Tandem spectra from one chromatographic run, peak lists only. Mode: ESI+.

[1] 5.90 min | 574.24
494.2075 [100]
556.1214 [19]
543.0261 [13]
557.0236 [7]
538.8501 [4]
555.3115 [4]
512.2306 [2]
530.2346 [2]
538.0692 [2]

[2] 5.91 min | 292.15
274.0197 [100]
275.0951 [25]
246.0540 [21]
248.1131 [16]
264.1695 [10]
230.1483 [10]
256.0833 [8]
257.1506 [7]
232.1466 [7]
204.1484 [7]
247.0887 [6]
282.7142 [5]
234.1992 [5]
233.0462 [5]

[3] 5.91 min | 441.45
423.0724 [100]
424.0789 [51]
405.0412 [19]
395.1125 [14]
397.1593 [13]
406.1148 [9]
396.1319 [8]
398.1528 [5]
379.1645 [5]
387.0399 [3]
380.1193 [3]
377.0270 [3]
382.3344 [3]
413.1470 [2]

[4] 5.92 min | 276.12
257.9675 [100]
230.1205 [22]
258.9673 [17]
232.0323 [13]
248.1131 [11]
231.1497 [9]
216.0744 [8]
214.1272 [7]
212.0830 [6]
202.0357 [5]
240.1587 [5]
241.0184 [4]
188.1138 [4]
204.1678 [4]

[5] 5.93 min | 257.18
239.0580 [100]
240.0597 [79]
213.0592 [33]
238.1604 [23]
211.0308 [20]
228.9953 [14]
196.9478 [9]
215.0645 [8]
220.9751 [7]
198.1688 [7]
182.1383 [6]
212.0161 [6]
224.9699 [6]
200.0560 [5]

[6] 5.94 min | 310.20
292.1086 [100]
266.0983 [20]
264.0998 [18]
293.1115 [16]
250.2655 [12]
274.0363 [9]
123.9693 [9]
248.0200 [7]
265.2410 [7]
282.0334 [6]
262.9692 [5]
291.1135 [4]
236.0915 [3]
246.1589 [3]

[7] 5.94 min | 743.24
725.0337 [100]
699.1282 [17]
707.5013 [15]
726.1173 [12]
724.2784 [11]
706.7612 [10]
704.8814 [10]
688.9057 [10]
698.1119 [8]
720.9539 [7]
663.0333 [6]
422.1602 [6]
689.9952 [5]
681.2889 [5]

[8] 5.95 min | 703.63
685.0140 [100]
686.2228 [57]
659.0984 [18]
660.2900 [15]
623.0300 [14]
553.0763 [12]
650.0519 [11]
687.2217 [11]
555.1801 [10]
613.1332 [10]
667.0223 [9]
642.1337 [9]
658.3472 [9]
528.7236 [9]

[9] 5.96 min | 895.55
877.1281 [100]
878.3266 [22]
851.2627 [19]
540.1552 [16]
521.0879 [13]
587.2314 [10]
775.0057 [10]
873.4739 [9]
815.9630 [9]
756.7476 [9]
750.2632 [9]
877.7083 [8]
834.5064 [8]
607.3159 [8]

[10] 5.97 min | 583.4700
565.1392 [100]
566.1178 [42]
547.0089 [21]
537.3105 [16]
548.2622 [12]
573.7238 [11]
539.2288 [10]
540.3239 [8]
538.1166 [7]
530.1329 [6]
521.9644 [6]
567.1375 [5]
494.1771 [4]
410.0930 [4]

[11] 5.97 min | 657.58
639.0775 [100]
640.1523 [84]
613.3022 [30]
612.1006 [19]
622.0275 [18]
614.1963 [16]
621.0390 [13]
623.2290 [13]
611.1845 [11]
595.2023 [9]
570.2841 [8]
526.5373 [8]
641.2015 [8]
583.5336 [7]

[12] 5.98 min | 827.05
809.1062 [100]
807.9733 [65]
416.2356 [36]
508.7437 [35]
783.2186 [29]
633.3599 [28]
571.0024 [26]
771.9981 [23]
510.2004 [22]
655.2117 [21]
623.2894 [21]
763.7974 [20]
782.3323 [20]
752.8222 [19]

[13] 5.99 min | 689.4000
671.1796 [100]
672.1590 [36]
645.3391 [28]
653.9891 [22]
653.1251 [15]
635.2079 [14]
646.0598 [13]
630.2729 [11]
627.0106 [9]
628.0699 [9]
462.0652 [8]
624.9477 [7]
643.2693 [7]
609.1849 [6]

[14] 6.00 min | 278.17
260.0834 [100]
232.0355 [29]
261.0743 [18]
234.0908 [12]
219.1412 [11]
207.0025 [10]
218.1102 [9]
233.1279 [9]
235.0511 [7]
213.9383 [7]
217.0657 [7]
268.8974 [6]
246.1388 [6]
231.0462 [6]

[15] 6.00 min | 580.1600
562.1763 [100]
561.1390 [37]
563.0176 [32]
544.5086 [17]
536.1112 [13]
543.9019 [9]
518.3193 [9]
535.2665 [8]
571.3627 [7]
545.2485 [6]
534.2033 [6]
519.2115 [5]
517.2499 [5]
516.2184 [5]

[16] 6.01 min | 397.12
379.1075 [100]
351.1598 [18]
380.1497 [15]
361.1136 [15]
353.1214 [11]
378.2472 [7]
369.2732 [5]
333.1359 [4]
337.0920 [4]
364.9667 [4]
397.1153 [4]
335.0262 [4]
343.0845 [4]
361.9358 [3]

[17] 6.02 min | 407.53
389.0515 [100]
390.0543 [81]
363.0708 [18]
362.0728 [14]
361.1389 [12]
371.1393 [11]
345.0684 [9]
348.0587 [9]
391.0121 [7]
372.2914 [7]
398.7155 [6]
364.1525 [6]
346.1019 [5]
347.0366 [5]

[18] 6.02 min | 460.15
442.1266 [100]
443.0427 [50]
424.9203 [26]
441.1847 [19]
416.1494 [14]
424.0438 [14]
415.0853 [11]
414.1874 [10]
423.2345 [6]
401.1869 [6]
428.1635 [6]
396.9755 [6]
407.0978 [5]
399.0710 [4]

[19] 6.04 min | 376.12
358.1613 [100]
359.0657 [54]
357.1991 [29]
332.1174 [16]
340.1424 [13]
340.9587 [13]
330.0712 [12]
331.1440 [9]
314.2635 [8]
316.0674 [7]
312.1853 [6]
163.0647 [5]
348.0555 [5]
302.0748 [4]

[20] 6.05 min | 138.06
119.8890 [100]
95.8738 [95]
110.0350 [74]
96.9738 [46]
111.0676 [39]
82.0819 [28]
120.9923 [28]
82.9826 [9]
55.9694 [6]
99.8708 [4]

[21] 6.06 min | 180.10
119.9605 [100]
162.0002 [26]
162.9555 [17]
137.9297 [6]
152.0382 [5]
131.0249 [2]

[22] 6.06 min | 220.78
203.0957 [100]
202.0253 [39]
193.0438 [15]
175.1044 [15]
178.0186 [13]
177.0205 [11]
174.0247 [11]
161.1115 [9]
204.1129 [9]
176.0162 [8]
178.9878 [8]
192.0694 [7]
146.9411 [5]
160.1681 [4]

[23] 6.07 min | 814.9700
797.0354 [100]
770.3288 [37]
796.1036 [32]
797.8867 [24]
795.6010 [21]
670.0562 [17]
752.3287 [13]
695.1937 [13]
734.2726 [12]
586.0130 [11]
433.8270 [11]
309.1197 [11]
697.4767 [10]
600.7121 [9]

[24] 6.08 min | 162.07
119.8668 [100]
118.9355 [36]
144.0036 [8]
116.0156 [2]
137.9177 [2]

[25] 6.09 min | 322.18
304.1573 [100]
305.1086 [27]
276.1052 [18]
278.0121 [11]
286.1393 [11]
294.1048 [8]
260.0648 [8]
277.0417 [7]
258.2847 [5]
262.0915 [4]
230.0267 [4]
286.9168 [4]
263.1317 [4]
248.0697 [3]

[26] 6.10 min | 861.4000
843.2283 [100]
817.5208 [65]
842.7220 [41]
825.1294 [28]
625.3514 [26]
761.1425 [26]
829.2418 [21]
799.2341 [20]
438.5085 [16]
771.4068 [15]
789.4011 [15]
541.3337 [14]
461.0547 [13]
389.8238 [12]

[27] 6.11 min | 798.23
780.0133 [100]
754.3540 [21]
781.3871 [20]
789.1791 [14]
736.2720 [14]
727.2501 [10]
762.7479 [8]
762.1106 [8]
718.4570 [7]
458.0758 [7]
782.2352 [7]
753.1365 [7]
776.2208 [6]
599.1744 [6]

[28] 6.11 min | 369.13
351.0425 [100]
350.1436 [31]
352.0802 [18]
323.0693 [16]
333.0564 [12]
325.2211 [8]
324.0962 [8]
307.0904 [6]
309.1320 [5]
322.0818 [5]
308.1028 [5]
332.0956 [4]
341.1385 [4]
334.1505 [4]

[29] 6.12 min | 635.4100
617.0385 [100]
618.0844 [43]
591.1835 [22]
598.7903 [15]
573.1962 [14]
600.0258 [9]
589.1304 [9]
510.9245 [7]
599.3145 [7]
604.5566 [6]
554.1665 [6]
575.0777 [6]
552.9443 [6]
555.0622 [6]

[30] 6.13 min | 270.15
252.0867 [100]
253.0983 [69]
240.1233 [23]
224.0091 [16]
234.2213 [12]
210.0633 [11]
168.1862 [7]
227.9705 [7]
225.0126 [6]
260.9272 [6]
226.0464 [5]
196.0112 [5]
181.9795 [5]
238.1679 [4]

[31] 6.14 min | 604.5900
586.1261 [100]
587.0297 [64]
568.9954 [24]
568.1741 [14]
587.9113 [12]
560.3121 [9]
595.0755 [8]
561.1804 [7]
444.1994 [6]
558.1282 [6]
559.2532 [6]
472.2525 [5]
544.0842 [5]
543.1797 [5]

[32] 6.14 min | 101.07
73.9287 [100]
84.0021 [89]
72.9895 [50]
86.0317 [9]

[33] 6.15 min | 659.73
642.0450 [100]
641.1831 [85]
615.1012 [32]
624.1118 [28]
616.1463 [22]
625.0911 [19]
623.1512 [17]
613.2862 [11]
579.1588 [10]
597.1843 [8]
606.1673 [7]
596.0565 [6]
627.4085 [6]
598.0187 [6]

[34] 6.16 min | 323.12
305.0979 [100]
306.1148 [24]
279.1230 [16]
277.1181 [15]
261.1621 [8]
295.1902 [8]
291.1194 [8]
263.1576 [6]
287.0302 [6]
287.8713 [5]
278.1459 [4]
314.2416 [4]
259.0768 [4]
190.9818 [4]

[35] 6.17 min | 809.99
791.1347 [100]
791.9651 [71]
748.3704 [29]
782.2778 [24]
729.3940 [22]
774.5430 [20]
757.4783 [18]
766.4022 [17]
773.1937 [16]
608.8186 [16]
800.4618 [15]
684.1357 [14]
477.0942 [13]
534.3362 [12]

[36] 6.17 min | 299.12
281.0640 [100]
253.1104 [31]
280.1124 [26]
281.9755 [22]
254.1353 [12]
263.2085 [10]
225.1359 [9]
237.0220 [8]
255.1535 [7]
239.2051 [6]
226.0122 [6]
224.0360 [4]
271.0911 [4]
236.0381 [4]

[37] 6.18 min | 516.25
498.0747 [100]
499.0028 [50]
481.0760 [30]
480.0224 [24]
472.2609 [17]
453.0165 [11]
506.6572 [9]
462.9226 [8]
470.0592 [7]
462.1669 [5]
436.0769 [5]
484.1278 [5]
494.1106 [4]
479.2202 [4]

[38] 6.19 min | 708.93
690.1171 [100]
691.1292 [91]
665.2563 [28]
673.1469 [22]
664.2278 [18]
672.4006 [17]
648.1300 [13]
637.2623 [12]
647.2003 [12]
621.1028 [12]
678.2620 [11]
654.9709 [10]
700.6840 [10]
699.5917 [10]

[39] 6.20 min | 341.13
323.0810 [100]
324.0039 [26]
322.2076 [14]
304.9947 [13]
295.1316 [12]
297.1028 [12]
296.0969 [10]
279.1408 [7]
280.1983 [7]
298.1034 [5]
332.3016 [4]
309.0375 [3]
294.1475 [3]
306.2091 [3]

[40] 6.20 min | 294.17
276.0888 [100]
277.0706 [22]
248.0152 [18]
250.0473 [12]
249.0524 [8]
257.9824 [8]
230.1609 [8]
234.1046 [7]
266.0975 [6]
275.2014 [6]
232.1385 [6]
284.9068 [6]
235.9924 [5]
262.0842 [5]

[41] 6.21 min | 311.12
293.0233 [100]
294.0206 [17]
265.0925 [14]
267.0942 [12]
275.0620 [10]
249.0945 [7]
301.6992 [5]
279.0904 [5]
269.1758 [4]
250.9787 [4]
283.1764 [4]
237.1611 [4]
246.9810 [3]
266.1513 [3]

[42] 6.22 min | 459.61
442.0894 [100]
441.1191 [100]
424.1388 [18]
415.2428 [16]
416.2387 [14]
413.1610 [13]
423.1196 [11]
443.0594 [9]
414.0490 [8]
397.1564 [8]
425.1639 [7]
398.1925 [6]
428.1450 [6]
404.9209 [6]

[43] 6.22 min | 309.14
291.1035 [100]
290.2311 [21]
292.0892 [15]
272.9877 [14]
263.0983 [12]
265.0952 [11]
247.2118 [7]
262.1537 [6]
264.0774 [6]
281.1277 [5]
223.0914 [4]
248.1451 [4]
250.1722 [4]
246.2608 [3]

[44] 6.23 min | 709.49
691.2447 [100]
691.9736 [50]
673.1141 [28]
690.6009 [22]
665.1948 [16]
629.1426 [14]
699.7889 [13]
673.7426 [12]
371.1823 [11]
546.1157 [11]
607.2182 [10]
647.2325 [9]
590.1978 [9]
358.1472 [8]

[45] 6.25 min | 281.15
263.1129 [100]
147.0310 [56]
264.1025 [17]
235.0785 [14]
237.0705 [12]
165.1069 [12]
245.0981 [12]
262.1588 [9]
253.1438 [6]
222.2769 [5]
246.0117 [4]
271.7388 [4]
249.0317 [4]
207.0682 [4]

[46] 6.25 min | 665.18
647.1992 [100]
646.4274 [34]
648.1954 [29]
630.1385 [22]
621.1617 [15]
603.1005 [13]
620.2782 [12]
629.2678 [11]
622.2435 [8]
656.2751 [8]
612.0022 [8]
634.8469 [7]
296.0882 [7]
628.6362 [7]

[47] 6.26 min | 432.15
414.1555 [100]
415.0302 [54]
388.1068 [19]
397.0163 [19]
413.3319 [17]
386.1481 [14]
396.0710 [11]
387.1540 [9]
370.1518 [8]
379.1481 [7]
372.2016 [6]
389.1461 [6]
369.0854 [5]
344.0474 [4]

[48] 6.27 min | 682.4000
664.2084 [100]
665.1002 [33]
647.0147 [10]
638.0889 [10]
646.2716 [9]
651.6387 [9]
622.2062 [8]
659.6653 [8]
419.2810 [7]
331.3100 [6]
573.4534 [6]
326.2028 [6]
637.1241 [5]
645.7201 [5]

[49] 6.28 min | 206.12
188.0626 [100]
206.1170 [76]
177.9764 [14]
162.0791 [11]
189.0019 [11]
190.9934 [9]
145.9722 [8]
164.0730 [8]
160.0149 [7]
149.1576 [5]
175.9267 [4]
85.9906 [4]
150.1875 [3]
161.0731 [3]

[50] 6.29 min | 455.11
437.0829 [100]
436.1728 [58]
438.0679 [19]
419.0709 [17]
411.1342 [16]
393.2497 [11]
418.0248 [10]
410.1423 [9]
408.9946 [8]
420.1397 [6]
392.1992 [6]
395.2478 [5]
408.0082 [4]
394.2206 [4]

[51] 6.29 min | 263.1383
245.0318 [100]
246.0551 [18]
216.9995 [15]
219.1175 [13]
244.1218 [10]
233.0091 [9]
235.1585 [8]
227.1707 [6]
220.1116 [6]
203.0423 [6]
220.9735 [6]
204.1380 [5]
218.0589 [5]
163.9113 [4]

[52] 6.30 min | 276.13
258.0331 [100]
259.0038 [25]
232.1139 [22]
230.1003 [18]
216.0863 [13]
248.2060 [8]
243.9932 [8]
214.1152 [8]
233.1723 [7]
212.0622 [7]
217.0331 [5]
230.9813 [5]
188.1875 [5]
197.9965 [5]

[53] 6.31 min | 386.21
368.1015 [100]
341.1503 [38]
369.0679 [18]
350.0194 [13]
342.1968 [11]
340.1436 [7]
350.9105 [7]
281.1784 [7]
324.2187 [6]
354.0570 [5]
313.9591 [4]
358.0730 [4]
325.3037 [3]
278.2173 [3]

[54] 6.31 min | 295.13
277.0660 [100]
276.1461 [21]
278.0344 [17]
249.0812 [15]
259.1225 [9]
251.0591 [9]
250.1938 [6]
232.1189 [5]
230.9888 [5]
263.0896 [5]
267.0995 [5]
232.9611 [5]
234.9819 [4]
248.2431 [4]

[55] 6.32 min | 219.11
188.0112 [100]
201.0508 [44]
131.9562 [31]
176.9356 [22]
129.9125 [17]
190.9853 [11]
202.1123 [11]
210.0436 [9]
175.0144 [7]
200.0866 [5]
169.0307 [4]
159.9752 [4]
172.9623 [4]
203.0856 [3]

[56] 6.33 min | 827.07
809.0770 [100]
808.3065 [50]
791.0258 [27]
783.2864 [19]
780.1348 [18]
746.8929 [17]
697.4758 [13]
809.6611 [13]
791.9907 [12]
646.3536 [12]
767.4915 [12]
772.8347 [11]
631.6337 [11]
818.1889 [11]

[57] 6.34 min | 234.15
216.0464 [100]
192.0560 [33]
217.1109 [23]
188.0878 [20]
190.0729 [19]
205.9143 [15]
174.0276 [11]
191.1111 [11]
225.1392 [7]
178.1835 [6]
189.1144 [6]
145.9981 [6]
177.0563 [5]
202.0130 [4]

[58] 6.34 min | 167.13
110.9102 [100]
148.9900 [58]
124.9421 [35]
140.0004 [20]
149.9969 [18]
125.9126 [16]
138.9991 [12]
123.0829 [9]
121.0062 [8]
107.0176 [3]
138.0594 [2]
158.1390 [2]
108.9756 [2]

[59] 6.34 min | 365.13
347.1100 [100]
346.2156 [31]
348.0641 [21]
319.1244 [14]
321.2448 [13]
320.1196 [13]
329.0870 [10]
303.2187 [7]
318.2747 [6]
356.2947 [5]
302.0090 [5]
305.1947 [4]
304.1931 [4]
328.2215 [4]

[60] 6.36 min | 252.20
234.0848 [100]
178.0508 [97]
235.1324 [14]
206.1293 [14]
208.0522 [11]
192.1375 [11]
224.0420 [8]
216.0186 [6]
207.0870 [5]
210.0179 [5]
220.0863 [5]
100.0763 [4]
164.0544 [4]
243.1138 [4]

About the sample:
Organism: Spheciospongia vesparium
Mass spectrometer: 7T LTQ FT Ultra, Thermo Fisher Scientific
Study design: Dissolved organic matter in reef seawater was profiled to test how sponge metabolism changes its composition. Seawater entering (inhalant) and exiting (exhalent) two Caribbean sponge species was compared with off reef seawater.
Treatment: inhalant reef water
Material: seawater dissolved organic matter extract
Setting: near-shore hard bottom reef
Method: reverse phase LC, positive ESI, FT-ICR
Data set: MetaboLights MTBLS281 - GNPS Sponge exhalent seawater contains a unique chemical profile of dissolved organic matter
